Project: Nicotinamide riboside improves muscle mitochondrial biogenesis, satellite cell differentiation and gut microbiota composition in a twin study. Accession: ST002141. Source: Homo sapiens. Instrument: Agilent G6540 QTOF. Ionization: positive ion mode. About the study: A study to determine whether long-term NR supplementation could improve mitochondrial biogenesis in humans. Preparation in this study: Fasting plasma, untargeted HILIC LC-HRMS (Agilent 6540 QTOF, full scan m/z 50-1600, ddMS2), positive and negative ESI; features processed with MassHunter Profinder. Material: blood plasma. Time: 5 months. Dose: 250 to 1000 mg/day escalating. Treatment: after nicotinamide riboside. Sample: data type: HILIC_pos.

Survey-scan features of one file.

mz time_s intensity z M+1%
222.112 137 4.2e2 - -
336.315 138 1.2e3 - -
319.284 138 4.6e2 - -
171.149 138 4.5e2 - -
223.217 138 4.3e2 - -
170.128 138 4.0e2 - -
372.278 138 3.8e2 - -
299.138 139 7.2e2 - -
488.278 139 5.8e2 - -
659.512 139 4.9e2 - -
145.076 139 4.3e2 - -
408.181 139 3.8e2 - -
391.284 139 8.1e2 - -
466.299 140 1.3e3 - -
282.281 140 5.1e2 - -
243.132 140 4.4e2 - -
406.201 140 4.0e2 - -
429.339 140 4.0e2 - -
518.324 140 3.8e2 - -
251.182 140 4.1e2 - -
337.143 141 9.7e2 - -
309.299 141 6.0e2 - -
250.144 142 1.9e3 - -
193.141 142 5.9e2 - -
378.322 142 4.9e2 - -
89.059 142 3.8e2 - -
484.303 142 7.4e2 - -
381.341 142 6.9e2 - -
262.254 142 5.7e2 - -
284.174 142 4.6e2 - -
157.169 142 4.3e2 - -
312.155 143 5.2e2 - -
290.285 143 4.6e2 - -
521.272 143 4.6e2 - -
297.165 143 3.8e2 - -
291.085 144 9.7e2 - -
334.306 144 5.5e2 - -
280.240 144 4.5e2 - -
174.125 144 3.9e2 - -
237.231 144 6.3e2 - -
147.983 144 5.3e2 - -
556.442 145 1.9e3 - -
425.369 145 8.2e2 - -
243.136 145 4.5e2 - -
208.132 145 4.4e2 - -
155.082 145 7.4e2 - -
229.200 145 5.4e2 - -
243.206 146 5.3e2 - -
388.258 146 5.2e2 - -
289.292 146 4.8e2 - -
287.099 146 4.4e2 - -
601.470 146 4.2e2 - -
131.162 146 4.2e2 - -
136.049 147 4.4e2 - -
300.205 147 4.1e2 - -
123.055 147 3.9e2 - -
702.536 148 5.9e2 - -
162.128 148 4.6e2 - -
262.251 148 4.3e2 - -
806.567 148 3.9e2 - -
272.233 148 7.9e2 - -
707.495 149 6.7e2 - -
326.145 149 6.5e2 - -
498.397 149 5.5e2 - -
382.381 149 5.0e2 - -
266.171 149 3.8e2 - -
158.117 150 8.7e2 - -
210.162 150 8.0e2 - -
448.305 150 8.5e2 - -
358.093 150 7.1e2 - -
242.222 150 6.5e2 - -
466.316 150 6.3e2 - -
279.162 150 4.4e2 - -
237.234 151 4.5e2 - -
203.062 151 4.5e2 - -
325.202 151 4.3e2 - -
147.984 151 4.2e2 - -
664.461 151 1.1e3 - -
488.297 151 7.2e2 - -
398.373 151 4.6e2 - -
226.180 152 7.2e2 - -
430.297 152 4.5e2 - -
213.196 153 5.6e2 - -
213.141 153 5.5e2 - -
122.081 153 1.3e3 - -
527.434 153 1.3e3 1 27
260.151 153 8.2e2 - -
155.119 153 4.8e2 - -
334.137 153 4.6e2 - -
157.170 153 3.8e2 - -
384.347 154 1.3e3 - -
277.187 154 6.1e2 - -
289.293 154 5.8e2 - -
114.128 154 5.2e2 - -
250.178 154 4.0e2 - -
139.050 155 6.2e2 - -
279.172 155 5.6e2 - -
472.370 155 3.9e2 - -
294.252 155 3.8e2 - -
64.016 156 1.9e3 - -
